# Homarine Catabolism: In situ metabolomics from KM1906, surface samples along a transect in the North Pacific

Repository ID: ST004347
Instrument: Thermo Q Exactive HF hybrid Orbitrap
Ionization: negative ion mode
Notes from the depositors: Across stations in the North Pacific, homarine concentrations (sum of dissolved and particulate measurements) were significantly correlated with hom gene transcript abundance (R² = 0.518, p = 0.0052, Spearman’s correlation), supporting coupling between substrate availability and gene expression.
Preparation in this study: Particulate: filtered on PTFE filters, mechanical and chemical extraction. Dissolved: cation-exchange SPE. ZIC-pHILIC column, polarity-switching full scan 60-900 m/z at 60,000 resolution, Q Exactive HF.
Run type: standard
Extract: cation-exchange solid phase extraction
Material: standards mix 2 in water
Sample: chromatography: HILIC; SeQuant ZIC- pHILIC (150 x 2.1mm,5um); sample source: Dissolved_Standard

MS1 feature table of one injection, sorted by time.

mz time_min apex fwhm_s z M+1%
248.922 13.78 3.5e5 16 - -
571.987 13.78 1.1e5 8 - -
74.993 13.78 6.1e4 5 - -
99.008 13.78 4.8e4 11 - -
212.132 13.79 1.6e5 51 - -
124.025 13.79 5.0e4 13 - -
190.939 13.81 3.4e5 17 - -
314.894 13.81 1.8e5 19 - -
210.926 13.81 1.5e5 14 - -
157.011 13.81 8.8e4 22 - -
396.884 13.82 2.9e5 13 - -
63.999 13.82 1.8e5 72 - -
440.848 13.82 1.8e5 15 - -
398.881 13.82 1.7e5 12 - -
420.862 13.82 1.6e5 13 - -
406.015 13.82 1.2e5 10 - -
165.018 13.82 9.3e4 13 - -
61.036 13.82 8.8e4 34 - -
87.008 13.82 7.1e4 27 - -
442.845 13.84 1.3e5 13 - -
227.005 13.84 1.2e5 33 - -
116.922 13.84 1.0e5 19 - -
190.948 13.84 9.0e4 14 - -
418.866 13.85 1.8e5 13 - -
151.969 13.85 5.7e4 7 - -
114.925 13.87 3.6e5 17 - -
71.013 13.87 2.5e5 20 - -
61.115 13.87 2.1e5 34 - -
63.961 13.87 9.0e4 20 - -
89.023 13.87 7.0e4 13 - -
250.919 13.88 1.4e5 19 - -
190.962 13.88 1.1e5 18 - -
106.980 13.88 8.3e4 14 - -
68.013 13.90 8.9e4 11 - -
128.971 13.92 1.3e5 19 - -
152.974 13.92 6.8e4 12 - -
88.003 13.92 6.1e4 20 - -
152.965 13.93 2.6e5 18 - -
107.035 13.93 2.0e5 5 - -
187.946 13.93 1.7e5 19 - -
105.045 13.93 1.0e5 6 - -
120.056 13.93 9.3e4 7 - -
283.629 13.95 8.3e4 84 - -
61.970 13.95 6.5e4 6 - -
309.507 13.96 3.4e5 14 2 30
212.235 13.96 2.2e5 4 - -
112.998 13.99 6.7e4 7 - -
168.980 14.01 2.7e5 13 - -
74.993 14.01 8.1e4 24 - -
129.055 14.02 1.0e5 12 - -
229.012 14.02 8.9e4 7 - -
212.017 14.04 1.5e5 20 - -
198.954 14.04 7.6e4 7 - -
117.928 14.04 6.8e4 17 - -
123.957 14.04 5.3e4 21 - -
764.049 14.06 1.9e5 16 - -
228.949 14.06 1.5e5 12 - -
320.896 14.06 7.2e4 16 - -
268.942 14.07 8.5e4 12 - -
194.905 14.09 2.9e5 18 - -
235.953 14.09 1.6e5 18 - -
148.025 14.09 8.9e4 88 - -
232.924 14.10 3.5e5 15 - -
206.967 14.10 2.5e5 14 - -
155.946 14.10 9.6e4 17 - -
358.881 14.10 9.1e4 20 - -
135.035 14.10 9.0e4 118 - -
172.007 14.10 8.4e4 20 - -
292.892 14.10 6.0e4 8 - -
246.930 14.10 5.9e4 10 - -
244.905 14.10 5.5e4 7 - -
78.958 14.12 1.4e5 20 - -
121.051 14.12 1.2e5 4 - -
102.027 14.12 8.8e4 45 - -
131.035 14.12 8.7e4 6 - -
95.024 14.12 8.0e4 8 - -
150.066 14.12 8.0e4 9 - -
175.062 14.12 5.3e4 8 - -
188.939 14.13 2.8e5 19 - -
173.957 14.13 2.7e5 19 - -
91.029 14.13 2.2e5 12 - -
145.051 14.13 1.5e5 4 - -
148.051 14.13 1.1e5 10 - -
123.055 14.13 8.4e4 8 - -
124.050 14.13 7.7e4 7 - -
95.975 14.13 6.4e4 20 - -
284.268 14.13 5.8e4 7 - -
184.967 14.15 8.6e4 30 - -
313.931 14.15 8.6e4 12 - -
134.972 14.16 1.5e5 19 - -
298.914 14.16 1.2e5 20 - -
212.241 14.16 1.2e5 8 - -
310.902 14.16 1.1e5 17 - -
262.908 14.16 9.4e4 15 - -
82.040 14.16 7.9e4 9 - -
165.018 14.16 7.0e4 13 - -
110.035 14.16 6.8e4 8 - -
211.912 14.18 3.2e5 7 - -
61.017 14.18 2.7e5 7 - -
194.939 14.18 2.5e5 18 - -
294.904 14.18 1.1e5 15 - -
61.969 14.18 6.7e4 6 - -
204.913 14.18 6.1e4 9 - -
212.235 14.19 2.4e5 6 - -
222.915 14.19 1.4e5 22 - -
82.029 14.19 1.1e5 9 - -
234.932 14.19 1.1e5 20 - -
86.024 14.19 1.0e5 24 - -
163.062 14.19 8.4e4 9 - -
235.121 14.19 7.2e4 12 - -
78.966 14.19 5.7e4 14 - -
328.879 14.19 4.9e4 9 - -
118.941 14.21 2.3e5 4 - -
156.954 14.21 1.3e5 17 - -
195.051 14.21 5.9e4 15 - -
77.968 14.21 5.6e4 13 - -
91.980 14.21 3.5e4 8 - -
166.957 14.23 1.8e5 21 - -
65.013 14.24 2.2e5 3 - -
68.013 14.24 1.5e5 14 - -
121.040 14.24 8.2e4 26 - -
198.954 14.24 7.2e4 13 - -
229.012 14.24 5.8e4 9 - -
146.024 14.24 5.4e4 20 - -
109.040 14.26 3.4e5 5 - -
132.056 14.26 3.3e5 6 - -
105.045 14.26 1.5e5 10 - -
171.067 14.26 1.0e5 10 - -
99.008 14.26 6.2e4 13 - -
91.021 14.27 3.5e5 434 - -
137.940 14.27 4.8e4 7 - -
96.008 14.29 4.4e4 14 - -
200.945 14.30 1.8e5 15 - -
266.917 14.30 1.3e5 7 - -
312.936 14.30 8.8e4 7 - -
95.983 14.32 1.3e5 14 - -
274.897 14.32 5.8e4 8 - -
124.026 14.32 5.6e4 8 - -
170.027 14.34 5.3e4 7 - -
212.018 14.35 1.6e5 36 - -
157.011 14.35 9.2e4 75 - -
112.998 14.35 5.0e4 8 - -
302.884 14.37 9.1e4 12 - -
314.889 14.37 8.6e4 16 - -
81.952 14.37 7.5e4 9 - -
366.022 14.38 1.5e5 19 - -
280.902 14.38 1.1e5 13 - -
358.841 14.38 7.5e4 7 - -
258.920 14.40 2.8e5 14 - -
146.097 14.40 9.8e4 35 - -
96.976 14.41 3.5e5 32 - -
733.051 14.41 8.8e4 19 - -
711.069 14.43 2.4e5 15 - -
199.170 14.43 1.0e5 20 - -
132.056 14.44 3.5e5 5 - -
91.029 14.44 3.5e5 4 - -
120.056 14.44 1.4e5 4 - -
236.938 14.44 1.3e5 9 - -
121.040 14.44 1.1e5 6 - -
139.969 14.46 1.5e5 18 - -
124.025 14.46 5.7e4 9 - -
305.069 14.48 2.2e5 9 - -
212.241 14.48 1.3e5 9 - -
355.031 14.48 1.2e5 20 - -
212.236 14.49 3.2e5 10 - -
97.009 14.49 4.5e4 5 - -
65.013 14.51 2.0e5 7 - -
204.088 14.51 1.0e5 47 - -
123.055 14.51 9.3e4 12 - -
115.075 14.52 3.4e5 16 - -
238.891 14.52 2.9e5 15 - -
633.126 14.52 1.7e5 13 - -
613.142 14.52 1.4e5 16 - -
731.093 14.52 9.5e4 10 - -
691.093 14.52 7.5e4 11 - -
196.923 14.54 1.6e5 10 - -
456.808 14.54 7.1e4 9 - -
336.859 14.55 2.5e5 11 - -
218.905 14.55 1.5e5 12 - -
709.112 14.55 1.1e5 10 - -
314.877 14.55 7.6e4 13 - -
98.963 14.57 1.6e5 10 - -
97.958 14.57 1.5e5 14 - -
203.056 14.57 1.2e5 14 - -
137.940 14.57 6.2e4 19 - -
260.873 14.58 2.3e5 12 - -
152.917 14.58 9.9e4 15 - -
336.870 14.58 5.6e4 9 - -
348.903 14.60 2.1e5 9 - -
330.892 14.60 8.0e4 7 - -
148.025 14.60 7.4e4 10 - -
362.051 14.60 5.5e4 7 - -
271.925 14.60 5.4e4 7 - -
200.986 14.62 1.8e5 15 - -
224.906 14.63 1.7e5 19 - -
95.975 14.63 8.5e4 10 - -
212.133 14.65 1.4e5 39 - -
264.899 14.65 1.2e5 8 - -
192.910 14.65 9.4e4 11 - -
89.023 14.65 8.7e4 52 - -
